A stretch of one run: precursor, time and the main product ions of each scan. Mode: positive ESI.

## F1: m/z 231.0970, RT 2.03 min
117.033 25
118.038 74
130.040 204
131.044 21
141.046 21
143.049 457
144.055 78
146.036 96
154.042 113
155.049 22
156.059 114
157.067 91
158.074 999
159.078 77
167.051 41
168.060 332
169.065 63
170.075 21
188.052 59
214.069 31

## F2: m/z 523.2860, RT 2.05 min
96.051 260
153.080 365
155.059 154
181.076 110
182.108 148
183.130 313
189.069 161
210.107 595
211.125 101
220.091 98
238.104 768
239.103 110
286.163 175
335.163 135
392.258 150
420.254 522
421.256 139
448.251 255
494.305 156
495.289 651
496.290 186
523.287 999

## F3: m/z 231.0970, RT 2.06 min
117.033 24
118.039 58
130.040 181
143.049 478
144.056 103
146.037 89
154.042 108
155.049 22
156.058 125
157.066 91
158.074 999
159.077 64
167.052 43
168.060 323
169.065 48
170.072 22
172.055 24
188.050 36
214.069 23

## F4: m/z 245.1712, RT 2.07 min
69.038 128
70.031 124
83.029 92
84.013 112
84.049 204
86.065 983
87.068 105
91.023 77
103.025 59
105.043 67
110.045 61
120.054 240
125.044 123
129.078 108
130.040 999
131.043 163
132.074 97
154.052 103
158.039 113
170.038 58
181.077 712
197.057 64

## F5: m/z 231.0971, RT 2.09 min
115.027 20
117.042 21
118.039 75
130.040 174
141.046 23
143.049 491
144.055 117
146.037 102
154.043 119
156.058 119
157.066 94
158.074 999
159.077 73
167.051 54
168.059 311
169.065 66
170.039 23
170.075 23
188.051 23
214.067 22

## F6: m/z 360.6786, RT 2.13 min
70.032 235
84.014 119
84.049 222
86.065 235
110.044 999
116.043 738
129.077 867
156.055 151
166.039 136
171.058 113
176.099 205
181.041 125
207.131 146
223.139 124
226.104 241
235.103 169
244.115 163
251.136 153
253.114 185
289.144 228
337.145 108
355.154 138

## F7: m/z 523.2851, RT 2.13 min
70.032 149
96.052 344
125.082 179
127.061 121
129.077 155
153.080 454
155.060 252
171.054 146
182.109 104
183.130 259
189.067 132
210.106 623
211.125 119
238.103 687
286.164 271
392.258 128
420.253 384
421.255 146
448.249 255
495.287 647
496.291 230
523.284 999

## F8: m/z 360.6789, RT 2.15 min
70.031 280
84.013 78
84.050 188
86.029 86
110.044 999
116.044 522
129.077 873
155.059 85
156.056 177
166.039 96
171.054 78
176.098 193
207.131 108
226.103 261
227.102 85
234.108 123
235.104 113
251.136 142
289.146 151
337.140 84
355.154 97
360.679 82

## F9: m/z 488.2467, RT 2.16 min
70.032 320
110.043 114
115.060 150
120.054 511
127.061 221
129.077 364
147.054 270
155.060 236
169.078 114
171.056 151
187.089 153
189.068 159
195.093 126
217.117 569
227.086 117
227.124 245
244.114 999
245.115 463
264.117 163
341.173 699
342.178 241
488.243 118

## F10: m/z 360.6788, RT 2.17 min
70.031 205
84.050 240
86.066 118
110.044 999
111.047 81
116.044 719
129.077 985
156.054 209
166.040 97
176.099 214
181.041 101
207.131 101
223.139 147
226.102 193
234.108 95
235.104 131
244.114 99
251.135 125
289.145 162
337.142 127
351.243 75
355.154 98

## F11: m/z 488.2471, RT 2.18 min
70.031 414
84.050 140
86.029 103
86.066 104
115.060 167
120.054 397
127.061 194
129.078 295
143.058 102
147.054 239
155.059 212
171.055 177
187.089 112
217.116 479
226.104 76
227.124 163
244.114 999
245.115 446
246.119 90
264.117 218
341.173 836
342.175 210

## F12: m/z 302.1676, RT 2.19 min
70.032 370
72.047 161
84.050 313
86.065 269
110.044 302
127.063 178
129.077 542
130.039 246
130.062 231
136.051 234
147.089 415
155.060 250
157.111 119
175.097 188
197.108 98
226.141 109
227.125 130
233.113 324
234.117 104
244.151 999
245.156 121
261.112 128

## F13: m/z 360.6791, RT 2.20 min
70.031 311
84.013 100
84.050 208
86.066 105
110.043 999
116.044 584
129.077 804
155.061 82
156.054 166
166.040 125
176.098 288
181.042 127
207.133 79
223.139 83
226.102 192
234.109 77
235.104 135
244.115 107
251.136 142
289.144 105
337.141 105
355.151 130

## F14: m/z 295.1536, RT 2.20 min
91.024 176
119.023 197
136.051 999
137.055 56
175.066 21
203.100 25
231.097 98

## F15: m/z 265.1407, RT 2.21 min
70.031 63
72.048 377
91.023 53
103.026 77
104.027 41
110.043 60
116.042 51
120.028 39
120.055 999
121.058 97
129.076 81
130.976 84
133.038 190
134.042 42
136.051 55
146.073 351
148.989 42
166.039 50
166.065 170
167.071 41
192.082 116
197.054 50

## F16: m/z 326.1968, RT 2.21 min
70.032 374
84.051 71
86.029 76
86.064 67
91.024 72
98.031 105
107.021 420
110.042 71
114.015 155
119.022 116
120.055 95
129.077 215
136.052 833
137.054 109
141.078 70
183.130 221
195.093 64
221.076 94
229.139 999
230.141 59
254.104 105
326.200 90

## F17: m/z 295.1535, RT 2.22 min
91.024 197
118.038 21
119.023 193
136.051 999
137.055 73
231.097 32

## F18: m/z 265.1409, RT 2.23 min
70.031 30
72.048 390
84.050 53
86.066 34
91.025 36
103.025 69
110.044 42
116.043 45
120.055 999
121.057 94
129.076 36
130.977 32
133.038 90
136.051 26
146.073 145
148.989 30
149.037 35
166.065 161
167.001 26
169.053 26
192.083 41
197.054 35

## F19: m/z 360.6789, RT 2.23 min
70.032 186
84.014 107
84.050 169
86.066 93
110.044 999
116.043 676
129.077 776
156.055 144
166.040 124
169.113 78
176.097 266
181.040 98
221.123 85
223.138 120
226.101 150
235.104 129
244.115 115
251.136 149
253.114 88
289.146 184
337.140 130
355.153 87

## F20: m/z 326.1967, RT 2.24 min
70.032 310
84.049 102
86.029 105
86.065 61
91.025 86
98.031 61
107.021 432
110.044 91
112.059 60
114.015 84
115.059 62
116.044 92
119.022 124
120.054 104
129.077 88
136.052 729
137.054 55
146.037 74
183.129 237
229.139 999
230.142 140
326.196 72

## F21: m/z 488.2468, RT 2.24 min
70.032 243
115.059 103
120.054 450
126.029 76
127.062 104
129.077 188
130.025 105
147.053 237
155.059 102
171.056 144
217.116 483
218.121 89
227.087 88
244.114 999
245.115 356
246.117 84
259.101 109
264.118 130
265.142 98
341.173 629
342.175 158
488.249 88

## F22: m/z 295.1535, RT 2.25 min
91.024 193
118.038 21
119.023 229
136.051 999
137.055 73

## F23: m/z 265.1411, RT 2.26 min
70.032 32
72.048 399
84.050 41
91.025 23
103.026 88
110.043 35
116.043 72
120.030 25
120.054 999
121.057 78
130.975 22
131.024 36
133.039 95
136.052 31
146.073 128
148.989 28
166.065 154
192.083 28
197.053 49

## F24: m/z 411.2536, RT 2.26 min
70.031 140
72.047 54
84.050 34
86.030 33
86.067 29
110.043 28
115.059 29
116.044 182
120.054 45
127.061 52
129.077 75
136.051 45
143.057 24
155.061 31
171.056 37
171.129 133
199.125 55
213.106 999
214.109 136
227.122 283
228.126 48
242.099 22

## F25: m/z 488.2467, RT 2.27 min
70.032 282
115.060 82
120.054 416
126.029 79
127.061 112
129.077 143
130.024 77
143.058 71
143.093 70
147.053 273
155.059 135
171.055 140
217.116 489
218.118 91
227.087 89
244.114 999
245.115 378
246.117 87
259.102 173
341.173 690
342.175 169
488.249 97

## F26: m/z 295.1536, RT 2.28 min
91.024 192
119.023 219
136.051 999
137.054 70

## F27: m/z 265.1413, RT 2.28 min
70.032 60
72.048 371
84.049 25
86.066 25
103.026 73
110.043 35
116.044 56
120.054 999
121.058 68
129.076 33
131.024 33
133.038 42
146.072 46
166.065 121
197.054 28

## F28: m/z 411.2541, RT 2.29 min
70.032 140
72.047 38
84.049 27
86.029 36
86.065 29
110.044 40
115.060 51
116.044 192
120.054 38
127.062 43
129.076 63
136.050 49
143.058 43
155.059 48
171.056 35
171.128 124
199.126 23
213.106 999
214.109 136
215.113 22
227.122 103

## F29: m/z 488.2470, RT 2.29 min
70.032 253
86.029 73
115.060 94
120.054 440
127.061 96
129.077 137
143.057 87
143.094 97
147.053 252
155.059 125
171.057 145
195.094 81
217.116 513
218.120 84
227.086 97
244.114 999
245.115 368
246.116 69
259.100 146
341.173 673
342.176 161
488.248 83

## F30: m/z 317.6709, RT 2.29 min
70.032 374
84.050 387
119.023 158
120.054 167
129.077 982
130.025 220
130.061 132
136.051 999
147.053 218
147.090 211
175.098 216
181.078 135
210.143 142
227.096 453
244.114 476
244.151 396
255.098 275
255.132 142
256.150 190
272.160 157
292.154 207
300.159 730

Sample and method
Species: Micrococcus sp.
MS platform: impact HD
Extract: SPE HLB, 100% MeOH elution
Material: culture extract of skin isolate
Medium: TSB
Setting: human skin isolate
Dataset: Human Skin Microbiome Isolates
